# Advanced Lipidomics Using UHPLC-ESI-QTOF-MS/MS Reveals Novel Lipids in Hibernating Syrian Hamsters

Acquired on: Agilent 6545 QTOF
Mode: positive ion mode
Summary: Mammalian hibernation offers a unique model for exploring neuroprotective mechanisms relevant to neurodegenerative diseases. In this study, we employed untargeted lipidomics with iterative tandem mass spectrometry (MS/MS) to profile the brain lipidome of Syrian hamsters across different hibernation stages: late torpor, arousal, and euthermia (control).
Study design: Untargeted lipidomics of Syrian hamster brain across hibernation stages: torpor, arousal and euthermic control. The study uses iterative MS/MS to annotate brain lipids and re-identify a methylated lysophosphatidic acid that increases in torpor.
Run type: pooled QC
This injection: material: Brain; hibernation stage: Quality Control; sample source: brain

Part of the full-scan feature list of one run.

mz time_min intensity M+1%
865.579 8.65 9.5e2 -
608.386 8.65 9.2e2 -
102.092 8.65 9.0e2 -
860.540 8.66 5.0e3 61
909.543 8.66 2.1e3 51
794.567 8.66 1.2e3 68
754.538 8.68 2.0e3 49
812.660 8.68 1.8e3 56
461.286 8.68 1.4e3 -
794.649 8.68 1.3e3 55
930.604 8.68 1.2e3 61
704.523 8.70 1.5e3 48
798.655 8.71 9.9e2 46
287.208 8.71 9.7e2 -
905.507 8.71 8.9e2 -
208.133 8.71 7.9e2 -
740.555 8.73 1.2e3 -
515.347 8.73 8.1e2 -
327.382 8.73 7.9e2 -
780.631 8.73 7.7e2 75
830.638 8.75 7.0e3 47
776.626 8.75 4.9e3 43
674.511 8.75 3.5e3 41
900.509 8.75 3.4e3 52
396.308 8.75 1.9e3 -
860.496 8.75 1.6e3 57
443.344 8.75 9.9e2 -
916.496 8.75 9.7e2 -
397.304 8.75 8.0e2 -
818.605 8.76 5.0e3 50
110.096 8.76 2.8e3 -
505.387 8.76 2.5e3 -
415.274 8.76 2.3e3 -
758.650 8.76 2.3e3 54
903.487 8.76 1.2e3 -
631.566 8.76 1.1e3 -
196.181 8.76 8.7e2 -
234.185 8.76 8.6e2 -
230.248 8.76 8.1e2 -
116.144 8.76 8.1e2 -
892.654 8.78 6.8e3 49
868.652 8.78 6.6e3 57
837.614 8.78 2.2e3 -
1006.455 8.78 2.0e3 57
564.535 8.78 1.9e3 45
1548.077 8.78 1.3e3 100
781.583 8.78 1.2e3 -
876.658 8.78 1.1e3 62
471.323 8.78 8.6e2 -
172.115 8.78 8.5e2 -
383.269 8.78 7.8e2 -
813.619 8.80 6.0e3 52
848.583 8.80 3.4e3 51
741.598 8.80 2.5e3 52
926.504 8.80 1.1e3 -
856.583 8.80 1.1e3 -
801.547 8.80 1.0e3 -
1510.170 8.80 7.9e2 93
410.324 8.81 2.1e3 -
582.545 8.81 1.7e3 40
812.500 8.81 1.2e3 -
864.574 8.81 1.1e3 -
742.539 8.83 8.2e3 -
788.526 8.83 5.6e3 54
824.592 8.83 4.3e3 53
850.642 8.83 3.5e3 -
805.585 8.83 1.2e3 -
765.523 8.83 1.1e3 -
806.648 8.83 9.6e2 -
573.461 8.83 8.7e2 -
786.502 8.83 8.6e2 -
770.591 8.83 8.1e2 -
157.140 8.83 7.8e2 -
860.618 8.83 7.7e2 78
784.665 8.85 1.8e3 55
826.675 8.85 8.9e2 -
456.285 8.85 8.3e2 -
112.112 8.85 8.3e2 -
810.502 8.86 2.6e3 48
638.608 8.86 1.0e3 -
316.234 8.86 8.8e2 -
155.154 8.86 8.6e2 -
419.275 8.86 8.0e2 -
864.621 8.86 8.0e2 71
794.507 8.90 2.9e3 45
585.446 8.90 1.4e3 -
621.520 8.91 4.9e3 49
138.128 8.91 1.9e3 -
563.467 8.91 1.3e3 -
176.139 8.91 1.1e3 -
214.253 8.91 8.5e2 -
810.701 8.91 7.7e2 -
822.600 8.93 2.0e3 -
178.124 8.93 9.7e2 -
793.595 8.95 5.8e3 -
148.097 8.95 4.8e3 -
344.228 8.95 2.2e3 -
384.295 8.95 9.5e2 -
853.471 8.95 8.3e2 -
850.494 8.96 3.5e3 50
956.438 8.96 1.9e3 64
424.339 8.96 9.8e2 -
327.202 8.96 9.7e2 -
130.086 8.96 7.9e2 -
808.484 8.96 7.9e2 -
576.475 8.98 3.9e3 46
807.599 8.98 3.4e3 -
730.537 8.98 3.1e3 -
1448.045 8.98 1.8e3 100
1098.012 8.98 1.5e3 71
558.426 8.98 8.1e2 -
722.509 9.00 4.2e3 41
742.574 9.00 3.6e3 45
828.662 9.00 3.0e3 53
744.492 9.00 1.2e3 71
762.481 9.00 1.2e3 58
910.631 9.00 9.3e2 -
254.138 9.00 8.0e2 -
830.638 9.01 6.5e3 48
605.549 9.01 2.9e3 43
752.602 9.01 1.7e3 -
800.626 9.01 1.6e3 58
896.648 9.01 1.0e3 -
880.653 9.01 9.3e2 -
774.586 9.03 2.3e3 -
791.572 9.03 2.0e3 -
850.608 9.03 1.6e3 -
639.613 9.03 1.6e3 -
941.536 9.03 1.6e3 54
823.602 9.03 1.1e3 -
860.588 9.03 1.0e3 -
804.622 9.03 1.0e3 -
761.040 9.03 9.1e2 -
427.389 9.03 8.2e2 -
1455.124 9.05 4.2e3 82
861.585 9.05 3.5e3 -
795.576 9.05 3.2e3 -
1477.105 9.05 2.0e3 103
811.546 9.05 1.9e3 -
933.588 9.05 1.5e3 46
1499.089 9.05 1.4e3 -
851.561 9.05 1.3e3 -
857.572 9.05 1.2e3 64
806.567 9.06 2.6e3 -
847.562 9.06 1.9e3 75
184.073 9.06 1.5e3 -
917.593 9.06 1.3e3 67
843.581 9.06 1.2e3 45
1118.888 9.06 1.1e3 155
1523.188 9.06 9.9e2 -
873.549 9.06 9.0e2 78
775.083 9.06 8.7e2 -
889.564 9.06 8.4e2 -
826.563 9.06 8.1e2 -
898.626 9.08 7.7e2 -
1458.089 9.10 3.4e3 96
1120.371 9.10 2.8e3 128
849.045 9.10 1.4e3 103
1480.071 9.10 1.3e3 79
848.684 9.10 1.1e3 -
862.556 9.11 5.0e3 65
1487.652 9.11 1.2e3 113
854.537 9.11 1.2e3 55
1121.854 9.13 4.5e3 134
1519.144 9.13 1.5e3 48
884.538 9.13 1.4e3 65
920.557 9.13 1.3e3 58
1195.328 9.13 9.1e2 109
1197.323 9.13 9.1e2 70
1162.850 9.13 8.2e2 -
1481.139 9.15 3.4e3 85
600.325 9.15 3.0e3 -
1503.119 9.15 2.2e3 83
1164.339 9.15 1.1e3 89
778.047 9.15 9.6e2 -
1140.829 9.15 9.3e2 103
866.555 9.15 8.3e2 -
1434.087 9.15 7.7e2 101
1123.337 9.16 7.3e3 120
851.648 9.16 3.5e3 75
808.652 9.16 3.1e3 47
746.062 9.16 3.1e3 96
735.424 9.16 2.7e3 -
796.538 9.16 2.7e3 63
1490.618 9.16 2.4e3 58
851.027 9.16 1.4e3 62
936.552 9.16 9.6e2 60
1572.112 9.16 8.4e2 81
1509.594 9.18 1.5e3 59
1566.136 9.18 1.2e3 107
1183.313 9.18 7.7e2 104
1545.164 9.20 7.0e3 55
1142.314 9.20 1.6e3 125
1517.580 9.20 9.3e2 -
1528.578 9.20 8.4e2 79
1218.310 9.20 8.4e2 -
1506.594 9.20 8.0e2 107
1161.841 9.20 7.8e2 -
1528.069 9.21 7.1e3 103
1500.081 9.21 3.7e3 102
